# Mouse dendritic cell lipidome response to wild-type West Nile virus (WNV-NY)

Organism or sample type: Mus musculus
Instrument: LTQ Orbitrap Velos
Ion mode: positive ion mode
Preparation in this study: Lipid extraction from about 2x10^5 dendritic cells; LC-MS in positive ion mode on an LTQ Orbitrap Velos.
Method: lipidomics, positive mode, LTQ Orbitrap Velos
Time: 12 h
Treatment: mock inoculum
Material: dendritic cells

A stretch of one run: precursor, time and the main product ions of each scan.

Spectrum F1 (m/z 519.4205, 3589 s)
501.4915 999
358.3063 438
357.3753 314
356.4250 232
447.4910 189
329.3447 161
502.4869 161
281.2335 134
491.5602 104
330.2851 104
254.2156 75
477.4668 71
500.5556 69
483.4969 66
328.3287 60
355.6880 53
473.5277 52
459.5295 50
487.4054 40
503.4959 37
262.2384 32
309.3502 32

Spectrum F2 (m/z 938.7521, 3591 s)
720.4630 999
920.9486 849
882.5919 488
603.5791 455
721.6581 349
893.6403 347
502.4736 270
903.7146 262
595.1473 229
265.2850 206
311.3114 204
682.5162 166
921.8617 142
524.6100 139
756.5546 139
764.5261 138
374.1805 135
600.4950 124
618.5201 117
521.9219 114
780.5588 112
654.3712 111

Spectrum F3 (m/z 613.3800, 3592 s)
501.2504 999
500.2475 484
557.3133 370
556.3105 75
445.1880 61
444.1832 59
499.2495 32
613.3772 30

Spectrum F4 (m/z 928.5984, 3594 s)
369.1855 999
370.1897 558
173.0975 311
840.4159 300
201.0926 262
784.3516 174
181.0281 152
233.1192 121
313.1212 90
202.0970 78
728.2980 75
872.4360 75
229.1604 68
377.0942 63
433.1561 60
174.1003 54
896.4709 54
471.2270 53
638.3066 46
499.2344 45
839.4263 44
319.8792 37

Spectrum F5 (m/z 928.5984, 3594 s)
840.4984 999
369.1672 569
784.4214 390
872.5967 306
370.1727 235
896.5359 207
839.5959 194
638.3680 155
816.4774 114
783.4602 100
637.3679 92
728.4756 91
582.3232 57
581.3958 45
871.7957 37
815.5552 32
910.8086 32
526.3058 27
727.5264 26
868.6560 23
375.3686 20

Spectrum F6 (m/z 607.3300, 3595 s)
607.3267 999
280.1202 502
279.1169 447
281.1227 260
224.0569 84
298.1316 76
223.0540 74
495.1998 70
336.1834 61
551.2642 56
344.0923 54
299.1328 51
297.1285 49
242.0693 45
343.0872 41
362.1014 40
241.0642 39
419.1708 39
494.1997 38
345.0958 37
337.1862 35
95.0865 32

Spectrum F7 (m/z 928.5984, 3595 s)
840.4838 999
369.2565 471
784.5049 444
872.5364 376
370.1970 275
896.5223 233
839.5107 186
638.4500 158
783.4938 124
728.4281 113
637.3850 82
727.5347 76
816.4701 64
582.3455 59
841.1907 46
581.4284 43
892.8860 36
525.3132 31
871.6195 26
722.5254 22
689.5557 21
690.8081 20

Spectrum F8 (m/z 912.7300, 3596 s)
652.5479 999
651.6892 212
367.3438 136
670.7900 123
895.3412 86
341.3648 79
269.3273 75
368.3391 73
342.2957 53
387.3488 48
283.2724 47
311.3304 43
552.3972 37
854.7716 36
866.7633 35
838.8011 34
293.2924 31
448.6973 30
571.5480 29
810.1252 28
427.0290 26
653.4464 26

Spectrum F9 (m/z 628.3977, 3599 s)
341.3079 999
342.2562 845
610.5457 281
339.3642 220
611.5443 218
340.2529 172
269.2553 103
270.1908 64
572.3911 52
395.4047 42
343.3246 40
171.1336 31
271.2675 30
346.3181 30
516.4667 30
593.5839 29
203.1304 27
325.1429 24
264.3222 24
571.4915 23
417.4746 23
369.2477 22

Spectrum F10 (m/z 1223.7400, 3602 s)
500.2477 999
499.2441 672
556.3107 647
555.3068 473
501.2509 352
557.3129 285
612.3726 156
611.3707 100
443.1801 86
613.3762 77
444.1794 68
1159.5864 43
734.5432 33
479.3469 32
710.0315 31
429.9361 31
293.8997 30
272.3416 30
719.7885 29
735.9039 27
330.8746 27
427.1430 26

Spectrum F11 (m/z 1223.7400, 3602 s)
612.4248 999
611.4178 629
613.4067 479
500.2747 291
556.3365 286
499.2593 231
555.3523 214
557.3560 123
501.2950 102
443.2438 22
444.2918 21

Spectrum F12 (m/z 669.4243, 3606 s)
611.3732 999
652.2604 682
295.3112 305
651.2285 205
543.3785 148
255.1945 136
297.2986 117
624.4722 114
283.2539 78
340.0385 71
137.1598 70
264.2551 65
488.5051 64
368.2654 57
507.7753 55
613.5784 54
577.5228 49
607.7763 49
609.3377 47
223.0916 36
341.2588 30

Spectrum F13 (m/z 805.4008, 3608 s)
184.0750 999
195.0379 895
116.9690 327
185.0787 63
125.0011 25

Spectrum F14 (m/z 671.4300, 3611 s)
612.3663 999
611.3967 167
653.6029 102
654.5037 83
385.3565 57
613.4433 53
615.3132 30
556.4594 23

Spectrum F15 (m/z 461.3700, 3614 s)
289.0992 999
303.1717 942
155.2031 514
307.2675 440
321.2684 260
149.0520 109
443.4962 51
301.9034 51
248.2672 38
113.0791 24
405.0930 23

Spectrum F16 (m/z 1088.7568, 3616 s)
1071.6212 999
1070.0610 876
674.6959 714
814.4657 628
888.3922 586
641.8303 478
999.6826 426
960.9739 401
817.9674 389
968.9780 346
816.1228 342
506.7692 306
583.8705 304
969.5986 301
460.3124 296
511.1992 294
1072.8557 278
281.2407 269
1043.1333 239
1013.5515 238
954.3959 231
771.5354 209

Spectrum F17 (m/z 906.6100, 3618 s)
889.9991 999
888.5900 681
688.3937 330
850.4365 297
846.6593 266
871.3502 259
876.0687 240
505.9308 212
605.7158 195
713.0419 187
489.5513 184
652.5148 173
470.5704 173
429.1365 167
521.5236 161
601.5380 158
607.6010 150
853.6967 148
862.5889 148
307.2537 146
424.3161 131
834.9437 126

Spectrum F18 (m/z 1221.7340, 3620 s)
499.2447 999
555.3077 681
611.3724 155
443.1842 51

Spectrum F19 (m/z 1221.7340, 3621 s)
611.4116 999
555.3597 361
499.2817 316
443.1962 38
612.4420 24

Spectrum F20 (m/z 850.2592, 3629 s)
184.0751 999
355.0737 269
359.0302 104
299.0634 98
285.0115 91
223.0652 59
149.0457 47
158.8208 40
281.0538 37
185.0779 36
803.4891 35
267.8166 31
123.1195 31
225.0458 30
299.1005 30
376.6557 29
476.3129 28
565.3380 27
107.9692 27
387.9065 27
341.0315 27
105.9304 27

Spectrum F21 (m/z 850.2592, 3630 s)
815.2109 999
355.0638 843
371.0406 303
445.1758 295
577.5477 282
503.1098 274
576.9080 256
281.0796 184
814.1046 182
341.0881 148
429.1464 143
579.6520 140
551.5928 115
550.6259 111
832.6844 105
793.3773 101
831.6544 93
833.5670 71
184.0530 71
519.2571 67
794.5367 61
818.6440 54

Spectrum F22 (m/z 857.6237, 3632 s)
219.0830 999
275.1955 454
840.6104 257
184.0079 200
839.7532 106
784.4985 99
203.0676 73
801.4468 61
195.0430 56
672.3669 41
838.5643 33
651.4358 30
191.1051 22

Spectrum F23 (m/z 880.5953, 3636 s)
184.0390 999
863.6759 111
824.5564 107
862.8708 105
579.6416 76
674.5297 67
611.4565 64
493.4975 60
607.6180 56
494.4446 53
625.5245 42
311.2709 34
831.4032 33
552.4629 31
550.4966 27
845.3065 26
861.8699 23
570.5309 22
492.4117 22
636.6521 21
685.8876 21
823.5808 20

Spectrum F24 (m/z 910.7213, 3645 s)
650.6394 999
283.1711 342
649.6011 254
628.6653 168
892.7032 138
854.5522 88
651.6245 71
311.3214 58
847.8605 56
312.2728 54
667.6982 49
893.9897 44
878.9860 41
851.7303 38
785.5098 38
624.9996 37
655.6702 36
610.5654 34
477.4617 34
873.3754 32
765.7224 31
840.8333 30

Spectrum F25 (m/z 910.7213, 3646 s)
650.5460 999
283.0107 371
649.7870 291
311.3390 164
284.2090 64
893.7891 62
892.7225 61
628.7341 55
451.4945 51
783.1525 46
394.4077 41
668.5447 36
777.5571 30
875.8030 29
799.8043 28
341.4121 27
874.8372 27
524.6251 26
629.3992 24
692.6659 24
325.3638 24
627.7413 23

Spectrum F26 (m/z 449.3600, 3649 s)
431.3630 999
291.1056 838
290.1112 664
141.1099 609
142.0533 416
289.1174 365
85.0717 242
308.1555 230
309.1985 224
413.3904 132
430.5009 125
433.0386 105
143.1374 94
393.0647 75
150.0601 62
149.1135 59
432.3121 56
421.4690 50
150.9821 39
399.4591 37
165.1553 36
307.1756 34

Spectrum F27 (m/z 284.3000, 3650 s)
267.2773 999
249.2390 480
266.3222 358
247.2700 49
212.0414 35
167.1885 34
142.1631 32
228.2582 27
96.1342 26
214.2607 26
172.2114 26
250.0970 24
156.1078 24
223.0985 23

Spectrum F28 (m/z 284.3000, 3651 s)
267.2372 999
249.2542 542
266.3235 399
248.2438 189
256.3077 130
213.2163 42
199.2291 41
116.1347 39
242.2418 34
200.1990 33
88.1011 30
96.0769 30
170.2069 28
151.1859 27
209.2163 24
109.1255 24
250.0620 24
128.1458 22
177.1495 22

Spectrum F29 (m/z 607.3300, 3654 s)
551.3136 999
336.1427 341
280.0734 320
550.2921 311
279.0726 297
494.2006 236
495.2814 221
337.1609 220
335.1484 180
272.1605 134
298.0991 127
297.0961 119
241.0276 108
281.0618 95
271.1806 91
273.1520 82
242.0274 81
222.9789 73
354.1445 72
493.2235 71
438.1091 62
589.5875 55

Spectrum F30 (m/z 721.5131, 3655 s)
336.1970 999
184.0278 983
337.2357 596
703.5583 459
386.3494 407
185.0853 286
385.3673 254
580.6066 152
363.3666 84
665.4829 77
360.3216 66
186.1115 53
362.3569 52
397.2906 51
704.4547 50
663.3744 47
465.5328 44
649.6564 37
311.2221 34
238.2709 33
579.6252 31
361.2271 29

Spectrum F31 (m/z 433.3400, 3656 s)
275.0611 999
415.4340 963
289.0912 904
127.0725 682
141.0846 567
85.1162 422
377.1076 374
293.1665 360
320.9068 355
307.1989 327
149.0049 286
323.0132 185
99.0920 170
416.4265 166
318.9092 97
397.4728 74
349.3916 73
414.4832 68
170.2064 54
345.0935 53
151.1220 50
373.2299 49

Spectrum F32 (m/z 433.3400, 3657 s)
289.0863 999
415.3760 919
275.1406 789
141.0635 691
127.0585 500
85.0867 394
377.1285 383
320.9545 338
293.1257 291
307.1747 280
148.9814 264
416.4629 219
322.9900 175
99.1285 162
397.4643 154
279.2467 83
349.3986 74
335.3598 55
375.3807 55
209.0415 52
387.4287 49
210.9622 46

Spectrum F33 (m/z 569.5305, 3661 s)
457.1731 999
513.3511 197
513.2303 151
401.1113 142
405.1412 85
270.9606 75
288.9733 58
340.8120 44
132.0736 40
428.8678 39
509.2341 38
202.9278 38
266.2054 37
499.2151 35
348.6889 35
303.8211 34
539.9627 32
469.1456 30
114.9087 29
469.1822 28

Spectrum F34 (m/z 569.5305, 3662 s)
513.3451 999
551.5176 164
552.5397 159
553.3107 120
457.2594 114
497.5629 44
429.1768 38
312.3071 24
471.2931 22

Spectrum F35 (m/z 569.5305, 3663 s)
513.2730 999
551.5142 170
552.6652 169
553.4565 126
457.1794 95
429.1208 37
471.2477 37
497.5000 33
479.5706 26

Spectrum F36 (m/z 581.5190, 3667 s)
509.4636 999
563.4849 406
491.4371 127
437.4134 111
525.1920 67
510.2229 31

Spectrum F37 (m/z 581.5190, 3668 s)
509.4915 999
563.5275 419
491.4824 132
437.4357 112
525.2531 74
510.2498 39

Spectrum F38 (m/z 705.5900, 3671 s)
184.0750 999
185.0786 247
186.0792 114

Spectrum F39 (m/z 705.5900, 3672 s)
184.0457 999
185.0409 326
687.6037 171
186.0798 147

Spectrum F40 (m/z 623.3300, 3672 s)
417.1309 999
361.0918 166
567.2834 48
417.7328 37
387.1499 21
511.2045 21

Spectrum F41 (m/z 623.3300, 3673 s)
417.2035 999
361.1348 164
567.3115 52
417.8314 39
387.2051 23

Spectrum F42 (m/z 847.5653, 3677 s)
829.7690 999
828.9858 329
815.6897 306
184.1118 303
791.3265 232
812.7288 224
550.5892 210
637.4962 200
641.4404 172
548.5569 169
576.6554 149
495.3205 148
706.0868 143
770.5483 137
830.7069 136
552.4235 119
706.8898 118
594.0472 107
565.5400 101
662.4586 99
606.2336 91
221.0529 90

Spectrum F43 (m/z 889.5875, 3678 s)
629.5148 999
770.5763 635
871.5991 584
552.3856 267
872.5413 185
804.6165 178
345.3505 141
604.8097 136
686.4091 126
854.5878 111
648.4514 103
183.9891 97
628.2715 96
653.6320 96
388.8547 87
720.6290 82
574.4327 74
219.1684 73
833.3608 72
609.5497 68
583.5602 68
801.5428 64

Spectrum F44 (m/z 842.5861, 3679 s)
787.5249 999
184.0386 357
701.5753 324
824.5837 323
825.5874 234
786.7015 182
637.4462 118
807.8328 117
731.4624 83
579.3138 79
635.6356 73
783.6763 69
581.4667 59
784.6583 57
580.3672 56
782.6639 55
709.7930 54
785.6200 51
737.6807 43
810.6581 40
587.6069 38
590.5822 37

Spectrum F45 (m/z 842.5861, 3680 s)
787.4479 999
183.9665 470
825.6556 366
701.6578 356
824.5594 270
807.6062 237
786.8281 211
579.2990 144
784.6305 121
783.6949 120
657.6057 105
699.5398 105
731.4396 104
259.1435 94
823.5997 92
810.6592 88
624.3439 85
580.2300 80
635.4326 75
700.7842 68
219.1305 62
637.4196 61

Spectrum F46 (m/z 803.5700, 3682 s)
219.1170 999
220.1730 813
786.5228 534
785.6305 266
221.1005 195
730.5037 187
184.0317 161
744.4609 132
784.8025 72
743.6781 66
729.3427 62
747.4401 59
390.3239 58
204.0997 55
203.1415 53
784.0996 43
662.5890 40
561.1519 39
619.9125 39
745.5334 35
731.7416 32
414.2229 32

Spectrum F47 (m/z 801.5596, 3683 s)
219.1483 999
784.6531 177
784.0079 157
728.5925 84
203.1733 58
560.2073 47
727.9583 28
220.0611 27
782.8815 25
504.2588 24

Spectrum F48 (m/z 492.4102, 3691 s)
447.3760 999
282.2685 188
228.2176 115
474.5086 107
446.7680 103
475.5024 29

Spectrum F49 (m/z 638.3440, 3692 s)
582.2510 999
526.1887 248
526.2869 165
470.2213 132
581.2478 108
525.1823 79
393.0912 76
469.2231 45
394.0958 39
525.2868 32
255.2341 26
147.1188 25
309.2847 23
443.0672 23
290.2404 22
618.5670 22
506.1986 21
460.7962 21
274.6994 21
127.1371 21
374.8601 20
373.0719 20

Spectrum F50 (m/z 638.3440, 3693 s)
582.2581 999
621.3809 285
581.3754 167
620.7138 89
526.3450 68
583.3221 41

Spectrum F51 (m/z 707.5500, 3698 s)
184.0117 999
651.3936 388
184.9906 173

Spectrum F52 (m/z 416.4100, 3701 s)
361.0998 999
117.0111 843
165.0327 738
147.0218 597
229.0048 516
305.0366 347
147.1183 285
210.9939 188
331.0906 89
159.0221 86
189.1650 83
215.0851 80
279.1174 58
223.0553 56
241.0624 47
387.1537 45
215.1467 37
265.7433 36
218.0903 32
353.4033 31
307.7087 30
347.4021 30

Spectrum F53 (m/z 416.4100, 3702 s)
361.1139 999
305.1300 120
387.2282 100
164.9901 49
279.1306 46
211.0534 45
147.1010 38
215.1187 24
361.8496 24
225.1819 21

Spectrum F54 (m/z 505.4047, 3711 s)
487.4922 999
488.4012 413
449.5490 315
433.4432 261
469.5666 136
266.3144 94
253.1257 73
477.4201 73
249.2502 66
417.3188 56
445.4775 55
393.3229 54
375.4575 43
222.2152 42
415.4724 42
241.2731 42
333.3513 41
389.4279 41
347.3810 39
451.4357 35
405.4481 35
496.9475 33

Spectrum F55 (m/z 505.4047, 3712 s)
487.5146 999
449.4689 421
488.3442 384
433.5085 253
281.2744 135
207.0605 80
249.2569 52
459.5293 50
477.1472 48
445.3316 48
447.2459 47
283.1118 46
337.2523 44
267.2427 43
451.4065 43
266.3315 40
265.2750 38
489.1694 38
373.4392 35
429.4947 35
282.1400 35
297.2506 35

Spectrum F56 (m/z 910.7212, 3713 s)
893.0477 999
760.0802 645
878.7513 519
854.5759 322
650.6263 322
655.6616 305
902.7969 304
463.5069 272
606.0307 271
848.0422 262
867.8545 260
780.6299 257
770.5051 242
184.1450 225
684.3667 223
875.7102 211
697.7214 192
712.3929 181
309.2808 176
749.9382 169
627.5953 164
665.2023 164

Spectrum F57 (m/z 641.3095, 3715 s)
624.2318 999
267.2285 512
340.0233 246
622.8558 79
249.2218 32

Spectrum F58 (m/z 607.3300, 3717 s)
551.3080 999
336.1735 321
280.0691 245
279.0782 240
337.1735 240
550.3156 229
495.2295 190
335.1304 176
494.2140 163
298.0892 110
272.1915 102
241.0779 98
297.1069 85
271.1725 82
281.0491 79
273.1801 77
589.5701 69
223.0073 67
242.0532 63
323.3132 61
493.2538 47
224.0064 44

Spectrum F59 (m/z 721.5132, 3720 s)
184.0752 999
185.0788 147
186.0802 20

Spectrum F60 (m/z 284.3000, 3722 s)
267.2659 999
249.2664 665
266.2711 532
248.2811 265
256.3110 102
158.1472 100
102.1250 56
268.0234 45
172.1782 44
265.3002 40
214.2557 35
150.1867 33
178.1208 32
192.1482 29
239.3038 26
213.1947 26
136.1794 23
157.1784 23
125.1487 21
154.9998 20
141.1450 20

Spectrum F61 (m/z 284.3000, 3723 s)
267.2240 999
249.2697 595
266.2360 520
248.2090 292
256.2861 124
158.1777 123
247.1118 64
170.2022 59
150.1061 59
200.1807 45
172.2110 44
185.2127 37
168.1445 36
96.1341 36
265.2842 35
151.0774 35
114.1027 34
193.1678 32
199.1491 31
186.1541 30
252.2012 25
221.2146 25

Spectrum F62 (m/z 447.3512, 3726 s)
289.1096 999
141.1109 708
307.1785 338
85.1199 235
99.1094 183
149.0336 76
429.4296 34
287.2693 33
431.0952 25

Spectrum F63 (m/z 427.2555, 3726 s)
427.2554 999
229.0036 143
265.0768 134
281.0719 113
279.0927 100
213.0085 66
197.0135 65
210.9928 62
295.0879 59
297.0671 57
263.0612 52
347.1559 50
194.9978 44
279.0565 43
214.9880 26
363.1509 19
247.0661 19
198.9926 17
277.0768 15
196.9770 14
345.1736 13
179.0022 12
